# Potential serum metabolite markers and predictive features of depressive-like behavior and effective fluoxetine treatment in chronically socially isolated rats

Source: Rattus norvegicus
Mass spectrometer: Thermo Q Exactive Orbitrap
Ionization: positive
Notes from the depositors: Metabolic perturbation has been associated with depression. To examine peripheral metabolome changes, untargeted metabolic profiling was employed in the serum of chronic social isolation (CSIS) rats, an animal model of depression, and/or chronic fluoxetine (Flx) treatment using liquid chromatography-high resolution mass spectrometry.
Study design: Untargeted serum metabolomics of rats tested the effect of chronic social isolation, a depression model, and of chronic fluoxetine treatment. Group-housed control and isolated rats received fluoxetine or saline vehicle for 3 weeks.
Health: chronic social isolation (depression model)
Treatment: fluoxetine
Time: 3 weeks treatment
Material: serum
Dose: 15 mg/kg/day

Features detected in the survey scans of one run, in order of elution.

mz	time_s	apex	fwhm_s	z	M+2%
100.0392	1004	2.3e4	56	-	-
113.9634	1004	1.7e4	30	-	-
302.1338	1007	1.1e6	17	1	-
221.1491	1007	7.0e5	13	-	-
209.1280	1007	4.9e5	13	-	-
337.1705	1007	1.2e5	26	-	-
238.1099	1007	4.7e4	53	-	-
179.1280	1011	7.4e5	16	2	-
105.0423	1011	5.1e5	27	-	-
357.2486	1011	5.1e5	13	1	-
227.1132	1011	3.1e5	13	-	-
61.0286	1011	1.8e5	30	-	-
242.6413	1011	1.6e5	13	-	-
83.0687	1011	8.8e4	30	-	-
279.1544	1011	7.3e4	37	-	-
178.0584	1011	6.0e4	37	-	-
782.5651	1011	5.2e4	20	-	-
546.3514	1011	4.4e4	36	-	-
352.3198	1011	3.9e4	63	-	-
518.3198	1011	3.1e4	63	-	-
137.0707	1011	3.1e4	99	-	-
632.8150	1011	3.0e4	80	-	-
178.0860	1011	2.7e4	70	-	-
254.0934	1011	1.9e4	27	-	-
191.0762	1014	1.5e6	16	1	-
293.2174	1014	1.3e6	16	-	-
64.0159	1014	8.8e5	26	-	-
169.0944	1014	7.7e5	16	-	-
61.0398	1014	7.4e5	13	-	-
112.0754	1014	6.9e5	13	-	-
83.0576	1014	4.6e5	30	-	-
83.0581	1014	4.5e5	20	-	-
131.0830	1014	4.3e5	10	-	-
154.1232	1014	4.2e5	23	-	-
101.1071	1014	4.0e5	13	-	-
102.0912	1014	3.7e5	30	-	-
359.1631	1014	3.4e5	16	1	-
90.0943	1014	3.4e5	16	-	-
347.1366	1014	3.3e5	16	-	-
315.1993	1014	2.5e5	16	-	-
247.0369	1014	2.4e5	16	-	-
524.3703	1014	2.2e5	23	1	-
111.0914	1014	2.2e5	16	-	-
399.1433	1014	1.9e5	16	-	-
209.0538	1014	1.4e5	584	1	-
154.1296	1014	1.2e5	13	-	-
272.1706	1014	1.0e5	10	-	-
337.1811	1014	8.6e4	16	-	-
301.2316	1014	8.5e4	13	-	-
369.1182	1014	8.4e4	16	-	-
315.1867	1014	7.7e4	16	-	-
242.0581	1014	7.0e4	10	-	-
142.1226	1014	6.9e4	56	-	-
113.0596	1014	6.7e4	20	-	-
215.0873	1014	6.1e4	13	-	-
126.0661	1014	5.8e4	103	-	-
82.0650	1014	5.1e4	23	-	-
85.0769	1014	5.1e4	16	-	-
239.0964	1014	4.9e4	53	-	-
199.0902	1014	4.7e4	17	-	-
106.0649	1014	4.4e4	13	-	-
133.0316	1014	4.3e4	59	-	-
174.1234	1014	4.0e4	16	-	-
388.3413	1014	3.4e4	53	-	-
212.0945	1014	2.3e4	13	-	-
132.1017	1017	1.4e6	70	-	-
147.1175	1017	1.0e6	16	-	-
114.0661	1017	4.8e5	87	-	-
130.0902	1017	4.0e5	13	-	-
60.0446	1017	3.0e5	20	-	-
130.0795	1017	2.5e5	13	-	-
147.1221	1017	2.5e5	16	-	-
369.2486	1017	2.2e5	16	-	-
136.0997	1017	2.1e5	13	-	-
184.1077	1017	1.3e5	10	-	-
527.2503	1017	1.0e5	13	-	-
110.0599	1017	9.8e4	581	-	-
155.1176	1017	9.6e4	706	-	-
522.3536	1017	6.2e4	16	-	-
142.0860	1017	5.5e4	83	-	-
159.1124	1017	4.8e4	40	-	-
230.2108	1017	4.5e4	20	-	-
170.1283	1017	4.4e4	40	-	-
207.0510	1017	3.9e4	16	-	-
318.1286	1017	3.5e4	30	-	-
351.2112	1017	3.4e4	30	-	-
173.1283	1017	3.4e4	87	-	-
362.1799	1017	3.1e4	50	-	-
808.5796	1017	2.8e4	26	-	-
240.1017	1017	2.8e4	23	-	-
242.1024	1017	2.6e4	23	-	-
787.6006	1017	2.5e4	66	-	-
74.0599	1020	5.4e5	40	-	-
72.0444	1020	2.8e4	169	-	-
205.1543	1027	4.1e5	17	-	-
123.5941	1027	2.8e5	13	-	-
229.1542	1027	5.4e4	13	-	-
117.1020	1027	4.7e4	30	-	-
241.1290	1030	1.1e6	13	1	-
88.0755	1030	1.1e6	46	-	-
128.0704	1030	6.5e5	80	1	-
60.0558	1030	3.1e5	50	-	-
124.0392	1030	1.6e5	317	-	-
204.1339	1030	1.5e5	13	-	-
260.1962	1030	9.2e4	13	-	-
187.1440	1030	8.1e4	13	-	-
238.1114	1030	5.8e4	535	-	-
164.0666	1030	2.4e4	97	-	-
130.1589	1034	6.8e5	37	-	-
83.0580	1034	3.3e5	23	-	-
117.0666	1034	5.6e4	27	-	-
123.0913	1034	3.7e4	53	-	-
279.2019	1034	3.7e4	13	-	-
156.1381	1034	3.5e4	153	-	-
182.0090	1034	3.0e4	338	-	-
202.1223	1034	2.9e4	355	-	-
203.2226	1034	2.8e4	54	-	-
75.0570	1034	2.2e4	63	-	-
116.0792	1034	2.0e4	17	-	-
112.0392	1034	1.9e4	44	-	-
134.0811	1034	1.8e4	33	-	-
164.0737	1037	9.0e5	13	-	-
265.1864	1037	6.8e5	13	-	-
177.0608	1037	6.0e5	23	1	-
102.0548	1037	4.9e5	23	1	-
144.1381	1037	4.4e5	13	-	-
155.0788	1037	3.7e5	13	-	-
60.0446	1037	2.8e5	20	-	-
134.0940	1037	2.4e5	13	-	-
319.1055	1037	1.4e5	13	-	-
233.0215	1037	1.1e5	17	-	-
97.0759	1037	9.4e4	96	-	-
331.1319	1037	8.6e4	17	-	-
341.0873	1037	6.1e4	17	-	-
128.1431	1037	6.0e4	17	-	-
309.1503	1037	5.5e4	17	-	-
163.0306	1037	5.4e4	23	-	-
83.0809	1037	4.8e4	66	-	-
75.0633	1037	2.8e4	147	-	-
154.0860	1037	2.7e4	150	-	-
222.1485	1037	2.6e4	27	-	-
258.0753	1037	2.5e4	13	-	-
201.0726	1037	2.1e4	67	-	-
165.0468	1037	2.0e4	40	-	-
189.1524	1040	2.4e5	13	-	-
211.1412	1040	7.5e4	17	-	-
167.9983	1040	2.6e4	183	-	-
140.0704	1040	2.6e4	133	-	-
137.1071	1040	2.2e4	113	-	-
133.0857	1040	2.1e4	525	-	-
159.1237	1040	1.8e4	33	-	-
88.0756	1044	1.1e6	20	-	-
144.9819	1044	6.9e5	50	-	-
244.1287	1044	2.1e5	13	-	-
132.0029	1044	4.4e4	73	-	-
157.0971	1044	4.0e4	47	-	-
146.0598	1044	3.3e4	491	-	-
127.0864	1044	2.9e4	67	-	-
255.0034	1044	2.8e4	20	-	-
153.0326	1044	2.6e4	127	-	-
174.1122	1044	2.6e4	275	-	-
139.1228	1044	2.3e4	140	-	-
147.9834	1044	2.1e4	93	-	-
582.2912	1044	2.0e4	153	-	-
304.1746	1044	1.9e4	150	-	-
153.1133	1047	1.4e5	13	-	-
112.0994	1047	4.1e4	23	-	-
246.1331	1047	4.1e4	120	-	-
136.0869	1047	2.1e4	23	-	-
113.9633	1047	1.8e4	70	-	-
104.1068	1057	1.1e6	107	-	-
84.0806	1057	9.7e5	130	-	-
74.0600	1057	5.0e5	60	-	-
195.1602	1057	8.6e4	20	-	-
140.0680	1057	5.9e4	229	-	-
139.0864	1057	2.6e4	202	-	-
125.0425	1057	1.8e4	50	-	-
144.9820	1061	8.1e5	43	-	-
130.1589	1061	7.1e5	40	-	-
60.0558	1061	3.5e5	73	-	-
125.0151	1061	3.2e5	354	-	-
141.1133	1061	3.2e5	27	-	-
114.0912	1061	2.6e5	308	-	-
146.0810	1061	2.2e5	123	-	-
88.0505	1061	4.7e4	528	-	-
138.0547	1061	4.6e4	325	-	-
126.0912	1061	3.3e4	454	-	-
123.0913	1061	3.2e4	37	-	-
165.0099	1061	2.9e4	113	-	-
151.0864	1061	2.8e4	73	-	-
158.0810	1061	2.3e4	292	-	-
127.0500	1061	2.3e4	487	-	-
368.4240	1061	2.2e4	33	-	-
152.0358	1061	2.2e4	73	-	-
156.1017	1061	2.1e4	70	-	-
242.0752	1061	2.0e4	53	-	-
134.0597	1061	2.0e4	53	-	-
406.3282	1061	1.8e4	60	-	-
238.0825	1061	1.8e4	17	-	-
163.1074	1064	3.2e5	13	-	-
